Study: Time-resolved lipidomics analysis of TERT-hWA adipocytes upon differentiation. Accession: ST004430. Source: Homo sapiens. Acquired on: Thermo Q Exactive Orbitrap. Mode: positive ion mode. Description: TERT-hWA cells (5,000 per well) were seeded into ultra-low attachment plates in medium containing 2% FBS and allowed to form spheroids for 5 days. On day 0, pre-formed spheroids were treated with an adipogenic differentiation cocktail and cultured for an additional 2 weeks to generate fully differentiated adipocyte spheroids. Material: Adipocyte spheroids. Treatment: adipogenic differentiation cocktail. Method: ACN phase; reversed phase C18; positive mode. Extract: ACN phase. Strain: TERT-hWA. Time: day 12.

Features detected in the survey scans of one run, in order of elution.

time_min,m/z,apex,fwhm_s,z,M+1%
11.84,402.825,3.1e4,13,-,-
11.88,596.610,8.5e4,16,-,-
11.88,949.796,8.2e4,16,1,69
11.88,640.835,6.5e4,359,-,-
11.88,444.287,3.4e4,29,-,-
11.93,800.617,5.1e4,27,-,-
11.93,776.807,4.4e4,40,-,-
11.93,326.254,4.1e4,65,-,-
11.93,320.244,4.0e4,27,-,-
11.93,777.813,3.7e4,29,-,-
11.97,532.531,8.3e4,22,-,-
11.97,393.289,5.0e4,27,-,-
11.97,271.227,4.7e4,91,-,-
11.97,627.217,4.1e4,46,-,-
11.97,766.779,3.7e4,13,-,-
12.02,712.235,1.5e5,14,1,72
12.02,770.607,1.3e5,40,-,-
12.02,278.132,3.5e4,51,-,-
12.06,453.326,1.2e5,1905,-,-
12.06,562.818,6.0e4,266,-,-
12.06,750.537,5.7e4,14,-,-
12.06,312.253,4.3e4,62,-,-
12.06,379.253,3.7e4,24,-,-
12.11,615.496,1.5e5,16,-,-
12.11,774.602,1.3e5,51,-,-
12.11,610.542,1.0e5,13,-,-
12.11,258.207,4.0e4,97,-,-
12.11,476.906,3.7e4,22,-,-
12.11,390.249,3.5e4,43,-,-
12.15,771.610,5.6e4,35,-,-
12.15,342.301,4.0e4,105,-,-
12.15,408.919,3.8e4,43,-,-
12.20,584.526,1.5e5,13,-,-
12.20,605.456,7.3e4,11,-,-
12.20,770.570,6.5e4,13,-,-
12.20,563.466,6.2e4,13,-,-
12.20,316.212,5.9e4,1022,-,-
12.20,778.575,5.0e4,11,-,-
12.24,474.489,7.0e4,19,-,-
12.24,814.497,5.3e4,11,-,-
12.24,766.576,4.8e4,38,-,-
12.24,420.260,4.4e4,143,-,-
12.24,582.863,3.8e4,24,-,-
12.24,271.190,3.1e4,24,-,-
12.29,724.491,9.9e4,13,-,-
12.29,717.388,7.8e4,11,-,-
12.29,297.131,4.3e4,111,-,-
12.33,641.513,1.3e5,16,-,-
12.33,747.170,1.2e5,13,-,-
12.33,636.558,9.8e4,13,-,-
12.33,288.923,3.3e4,21,-,-
12.38,773.626,5.7e4,44,-,-
12.38,455.314,4.2e4,97,-,-
12.42,408.312,3.8e4,49,-,-
12.47,381.342,3.3e4,19,-,-
12.47,404.265,3.2e4,24,-,-
12.51,772.622,1.1e5,46,-,-
12.51,318.228,6.1e4,449,-,-
12.51,320.244,3.5e4,36,-,-
12.56,770.570,9.2e4,11,-,-
12.56,286.202,4.3e4,172,-,-
12.56,273.139,4.1e4,41,-,-
12.56,803.545,3.7e4,38,-,-
12.60,494.830,8.2e4,335,1,40
12.60,470.813,4.0e4,27,-,-
12.60,604.791,3.4e4,19,-,-
12.65,785.654,1.4e5,57,1,48
12.65,360.311,4.0e4,78,-,-
12.69,814.634,1.4e5,54,1,56
12.69,551.552,5.1e4,11,-,-
12.69,285.243,3.5e4,22,-,-
12.74,332.006,4.4e4,33,-,-
12.74,336.239,3.8e4,60,-,-
12.74,480.159,3.5e4,22,-,-
12.74,344.186,3.4e4,19,-,-
12.79,468.816,4.2e4,78,-,-
12.79,284.186,4.1e4,84,-,-
12.79,631.493,4.0e4,16,-,-
12.79,421.889,3.9e4,100,-,-
12.79,672.527,3.5e4,19,-,-
12.83,610.541,1.1e5,14,-,-
12.83,325.200,4.4e4,113,-,-
12.83,343.173,4.3e4,62,-,-
12.83,698.792,3.9e4,54,-,-
12.83,255.121,3.3e4,25,-,-
12.83,406.245,3.2e4,22,-,-
12.88,720.591,9.0e4,46,1,47
12.88,377.327,4.2e4,86,-,-
12.88,317.136,4.1e4,60,-,-
12.88,309.284,3.9e4,41,-,-
12.88,366.264,3.9e4,60,-,-
12.88,373.070,3.6e4,35,-,-
12.92,754.577,5.8e4,16,-,-
12.92,768.553,5.3e4,11,-,-
12.92,271.190,4.2e4,78,-,-
12.97,311.185,4.7e4,36,-,-
12.97,397.184,3.6e4,13,-,-
13.01,810.600,8.5e4,43,-,-
13.01,488.505,7.1e4,19,-,-
13.06,294.264,3.7e4,41,-,-
13.06,322.296,3.5e4,13,-,-
13.10,759.639,6.3e4,29,-,-
13.10,776.807,4.3e4,92,-,-
13.10,276.879,4.3e4,159,-,-
13.10,427.847,4.2e4,19,-,-
13.10,379.253,4.1e4,19,-,-
13.10,297.169,3.8e4,35,-,-
13.10,261.131,3.7e4,24,-,-
13.10,763.604,3.6e4,35,-,-
13.15,419.352,1.4e5,13,-,-
13.15,590.552,6.4e4,13,-,-
13.15,492.442,5.0e4,13,-,-
13.15,811.607,4.4e4,27,-,-
13.15,427.246,4.1e4,60,-,-
13.15,283.176,4.0e4,35,-,-
13.15,295.943,3.8e4,32,-,-
13.15,665.461,3.6e4,32,-,-
13.15,293.136,3.5e4,19,-,-
13.15,252.181,3.4e4,24,-,-
13.19,943.737,8.8e4,19,1,81
13.19,476.906,4.5e4,92,-,-
13.24,786.254,1.2e5,11,-,-
13.24,330.170,5.3e4,147,-,-
13.24,286.274,4.6e4,241,-,-
13.24,271.227,4.1e4,64,-,-
13.24,326.254,4.1e4,16,-,-
13.24,273.139,3.9e4,37,-,-
13.28,754.576,9.1e4,13,-,-
13.28,330.264,4.1e4,37,-,-
13.33,431.239,4.7e4,151,-,-
13.33,296.244,4.1e4,131,-,-
13.33,319.285,3.9e4,35,-,-
13.33,375.067,3.7e4,27,-,-
13.37,399.309,4.2e4,27,-,-
13.41,799.670,7.1e4,56,-,-
13.41,408.311,3.6e4,32,-,-
13.46,630.806,4.9e4,236,-,-
13.50,652.673,1.3e5,16,1,45
13.50,596.610,1.0e5,19,-,-
13.50,639.660,5.2e4,21,-,-
13.50,400.828,4.3e4,64,-,-
13.55,624.642,6.3e4,19,-,-
13.55,536.804,4.5e4,137,-,-
13.55,344.035,4.1e4,89,-,-
13.55,845.800,3.7e4,32,-,-
13.59,612.557,1.2e5,16,-,-
13.59,708.821,5.0e4,271,-,-
13.64,495.834,3.8e4,27,-,-
13.64,427.847,3.7e4,16,-,-
13.68,752.558,5.0e4,11,-,-
13.73,293.136,3.8e4,21,-,-
13.77,591.497,1.1e5,16,-,-
13.77,710.519,3.7e4,13,-,-
13.81,502.520,3.7e4,11,-,-
13.86,772.622,5.6e4,56,-,-
13.86,258.207,5.2e4,144,-,-
13.86,377.327,4.3e4,56,-,-
13.86,284.186,4.1e4,141,-,-
13.86,295.943,3.7e4,86,-,-
13.91,480.159,3.8e4,51,-,-
13.91,698.793,3.8e4,62,-,-
13.95,336.238,3.8e4,45,-,-
13.99,397.184,3.9e4,38,-,-
14.04,320.244,4.2e4,32,-,-
14.04,327.382,4.0e4,59,-,-
14.09,832.665,6.1e4,11,-,-
14.09,366.264,4.1e4,69,-,-
14.09,319.285,3.8e4,13,-,-
14.13,797.628,7.5e4,27,1,56
14.13,792.672,7.3e4,19,-,-
14.13,836.671,4.0e4,29,-,-
14.13,538.801,4.0e4,21,-,-
14.17,659.523,1.5e5,19,-,-
14.17,830.809,4.7e4,233,-,-
14.17,954.757,3.9e4,59,-,-
14.22,274.172,3.3e4,19,-,-
14.26,835.668,9.8e4,45,-,-
14.26,393.288,3.7e4,24,-,-
14.26,563.823,3.7e4,19,-,-
14.31,672.527,4.3e4,85,-,-
14.31,844.794,3.8e4,27,-,-
14.31,312.253,3.7e4,75,-,-
14.35,261.131,4.4e4,107,-,-
14.35,845.800,4.4e4,61,-,-
14.35,305.253,3.9e4,24,-,-
14.40,513.372,5.1e4,112,-,-
14.40,276.120,4.6e4,168,-,-
14.40,555.178,3.8e4,19,-,-
14.40,495.835,3.8e4,45,-,-
14.40,279.180,3.5e4,27,-,-
14.44,276.181,4.6e4,284,-,-
14.44,300.254,4.2e4,204,-,-
14.44,278.132,3.6e4,16,-,-
14.48,409.272,5.5e4,558,-,-
14.48,427.246,4.4e4,62,-,-
14.48,604.791,4.3e4,21,-,-
14.48,330.264,4.2e4,48,-,-
14.53,462.147,5.5e4,168,-,-
14.53,702.414,5.3e4,24,-,-
14.53,322.296,4.6e4,27,-,-
14.53,765.579,4.4e4,48,-,-
14.53,373.140,4.1e4,45,-,-
14.53,326.254,3.9e4,29,-,-
14.53,480.159,3.9e4,27,-,-
14.53,420.969,3.6e4,48,-,-
14.57,389.347,4.1e4,161,-,-
14.62,489.877,4.3e4,45,-,-
14.66,338.269,3.7e4,40,-,-
14.71,364.931,3.9e4,27,-,-
14.71,381.342,3.5e4,32,-,-
14.75,309.284,4.0e4,134,-,-
14.79,820.779,4.8e4,148,-,-
14.84,285.243,3.9e4,53,-,-
14.84,402.825,3.6e4,78,-,-
14.88,299.258,4.4e4,187,-,-
14.88,383.169,4.3e4,69,-,-
14.88,360.311,3.2e4,35,-,-
14.93,326.269,5.0e4,172,-,-
14.93,357.204,3.5e4,27,-,-
14.93,625.850,3.5e4,24,-,-
14.93,351.178,3.5e4,21,-,-
14.97,800.306,1.0e5,13,-,-
15.02,604.791,4.1e4,16,-,-
15.06,645.544,8.1e4,32,-,-
15.06,631.555,6.2e4,11,-,-
15.06,694.720,6.0e4,19,-,-
15.06,640.589,4.9e4,29,-,-
15.06,406.330,4.1e4,40,-,-
15.06,555.178,3.6e4,21,-,-
15.06,337.163,3.6e4,27,-,-
15.06,415.186,3.5e4,24,-,-
15.11,470.247,3.7e4,35,-,-
15.11,328.321,3.6e4,16,-,-
15.15,420.260,4.2e4,51,-,-
15.15,954.758,3.9e4,35,-,-
15.20,619.528,8.0e4,11,-,-
15.20,322.223,5.1e4,375,-,-
15.20,582.863,4.4e4,176,-,-
15.20,326.254,3.7e4,19,-,-
15.24,1032.774,4.7e4,208,-,-
15.24,468.816,4.0e4,114,-,-
15.24,322.296,3.9e4,48,-,-
15.24,273.139,3.8e4,45,-,-
15.29,687.555,4.8e4,16,-,-
15.29,375.215,4.5e4,53,-,-
15.29,344.035,3.8e4,56,-,-
15.37,604.867,3.9e4,45,-,-
15.37,489.877,3.7e4,19,-,-
15.42,801.686,5.0e4,34,-,-
15.42,310.201,4.1e4,19,-,-
15.42,359.254,4.0e4,21,-,-
15.42,572.437,3.5e4,72,-,-
15.46,415.186,4.0e4,29,-,-
15.51,400.828,4.1e4,21,-,-
15.51,346.032,4.0e4,29,-,-
15.51,300.114,3.8e4,50,-,-
15.55,693.838,4.0e4,16,-,-
15.55,432.919,3.3e4,19,-,-
15.60,341.195,4.2e4,21,-,-
15.60,421.889,4.1e4,128,-,-
15.60,505.365,4.1e4,32,-,-
15.60,381.341,3.7e4,48,-,-
15.60,283.176,3.6e4,40,-,-
15.64,702.537,5.0e4,229,-,-
15.64,271.227,4.7e4,144,-,-
15.64,300.254,4.5e4,61,-,-
15.64,628.195,3.6e4,24,-,-
15.73,274.171,4.8e4,106,-,-
15.73,283.973,4.2e4,58,-,-
15.73,277.178,4.2e4,109,-,-
15.73,289.141,3.6e4,16,-,-
15.82,812.699,5.8e4,11,-,-
15.82,562.819,4.4e4,72,-,-
15.82,604.791,4.2e4,56,-,-
15.82,295.943,3.7e4,26,-,-
15.86,954.757,4.5e4,64,-,-
15.91,845.801,4.5e4,45,-,-
16.04,1042.803,4.0e4,18,-,-
16.04,328.248,3.6e4,37,-,-
16.04,578.543,3.5e4,51,-,-
16.08,285.243,4.6e4,48,-,-
16.08,888.767,4.5e4,26,-,-
16.08,536.879,4.5e4,77,-,-
16.08,375.214,4.3e4,34,-,-
16.08,327.382,4.2e4,72,-,-
16.08,495.835,3.8e4,48,-,-
16.08,672.527,3.5e4,18,-,-
16.13,562.521,3.7e4,16,-,-
16.17,341.194,4.2e4,16,-,-
16.17,330.264,3.8e4,24,-,-
16.21,402.358,5.0e4,470,-,-
16.21,420.260,4.3e4,56,-,-
16.21,309.284,4.2e4,53,-,-
16.21,326.254,4.0e4,101,-,-
16.21,625.850,3.8e4,64,-,-
16.21,348.202,3.2e4,19,-,-
16.30,255.121,4.2e4,136,-,-
16.30,368.872,3.4e4,29,-,-
16.39,265.105,4.9e4,24,-,-
16.39,351.178,4.1e4,19,-,-
16.39,393.288,4.0e4,11,-,-
16.44,765.579,3.7e4,37,-,-
16.48,494.831,4.5e4,24,-,-
16.57,647.560,7.7e4,11,-,-
16.57,421.889,4.2e4,19,-,-
16.57,284.186,4.2e4,16,-,-
16.57,328.321,4.1e4,106,-,-
16.57,353.157,3.9e4,48,-,-
16.57,295.190,3.3e4,21,-,-
16.61,468.891,5.4e4,596,-,-
16.66,344.035,4.8e4,21,-,-
16.66,369.298,4.0e4,21,-,-
16.70,399.179,6.4e4,869,-,-
16.70,268.155,6.3e4,779,-,-
16.70,368.425,4.5e4,19,-,-
16.70,336.238,4.4e4,21,-,-
16.70,495.835,4.0e4,56,-,-
16.70,432.919,3.9e4,24,-,-
16.75,625.850,3.7e4,30,-,-
16.75,322.296,3.7e4,32,-,-
16.79,337.163,4.0e4,40,-,-
16.84,285.169,3.8e4,83,-,-
16.93,920.313,1.3e5,11,1,74
16.93,274.171,5.6e4,115,-,-
16.93,350.218,5.0e4,152,-,-
16.93,429.319,4.9e4,64,-,-
16.93,279.121,4.3e4,32,-,-
16.93,353.194,3.8e4,19,-,-
16.97,272.941,4.0e4,59,-,-
16.97,385.293,3.8e4,35,-,-
17.02,320.244,5.1e4,216,-,-
17.02,321.206,4.3e4,168,-,-
17.02,381.341,4.2e4,91,-,-
17.02,448.351,3.7e4,21,-,-
17.06,538.800,4.0e4,32,-,-
17.06,392.229,3.8e4,40,-,-
17.10,304.212,5.2e4,460,-,-
17.10,300.114,4.6e4,69,-,-
17.10,300.254,4.5e4,69,-,-
17.10,346.032,4.4e4,45,-,-
17.10,399.200,4.4e4,16,-,-
17.10,311.221,4.3e4,61,-,-
17.10,613.184,4.2e4,53,-,-
17.10,761.824,3.8e4,32,-,-
17.15,1054.299,1.5e5,13,1,94
17.15,470.813,4.5e4,40,-,-
17.15,286.165,4.0e4,29,-,-
17.15,439.873,4.0e4,37,-,-
17.15,672.778,3.5e4,19,-,-
17.24,441.211,3.7e4,29,-,-
17.28,309.284,4.9e4,21,-,-
17.28,315.150,4.1e4,80,-,-
17.33,328.248,4.2e4,40,-,-
17.37,845.800,5.0e4,27,-,-
17.37,562.521,4.4e4,27,-,-
17.37,353.158,4.3e4,21,-,-
17.37,888.768,4.1e4,32,-,-
17.37,538.800,4.1e4,37,-,-
17.37,285.243,4.0e4,61,-,-
17.41,258.207,5.2e4,261,-,-
17.41,279.180,4.6e4,199,-,-
17.41,278.132,4.6e4,133,-,-
17.41,322.223,4.5e4,184,-,-
17.41,348.202,3.9e4,43,-,-
17.46,631.810,3.7e4,19,-,-
17.50,538.164,4.9e4,128,-,-
17.50,582.863,4.4e4,32,-,-
17.50,1042.802,4.1e4,35,-,-
17.55,536.803,4.9e4,69,-,-
17.55,330.264,4.4e4,32,-,-
17.55,253.121,3.4e4,16,-,-
17.59,312.253,3.8e4,27,-,-
17.64,301.163,3.9e4,27,-,-
17.68,341.195,4.7e4,115,-,-
17.68,536.879,4.2e4,69,-,-
17.68,344.035,4.0e4,48,-,-
17.72,389.347,5.0e4,255,-,-
17.72,279.121,4.8e4,130,-,-
17.72,393.288,4.4e4,37,-,-
17.72,295.943,4.4e4,107,-,-
17.72,479.394,4.2e4,45,-,-
17.77,462.147,5.6e4,170,-,-
17.77,337.163,4.1e4,19,-,-
17.81,399.200,4.3e4,27,-,-
17.86,318.119,4.2e4,40,-,-
17.90,1128.318,1.1e5,13,-,-
17.90,326.254,4.9e4,93,-,-
17.90,319.285,4.8e4,64,-,-
17.90,439.872,4.6e4,112,-,-
17.90,256.155,3.9e4,27,-,-
17.90,448.351,3.8e4,21,-,-
17.95,400.828,4.9e4,146,-,-
17.95,429.320,4.9e4,111,-,-
17.95,309.284,4.8e4,21,-,-
17.95,305.172,4.4e4,24,-,-
17.95,421.889,4.3e4,96,-,-
17.95,330.191,4.1e4,32,-,-
17.95,556.944,4.0e4,67,-,-
17.99,385.293,4.2e4,69,-,-
18.03,888.767,4.3e4,66,-,-
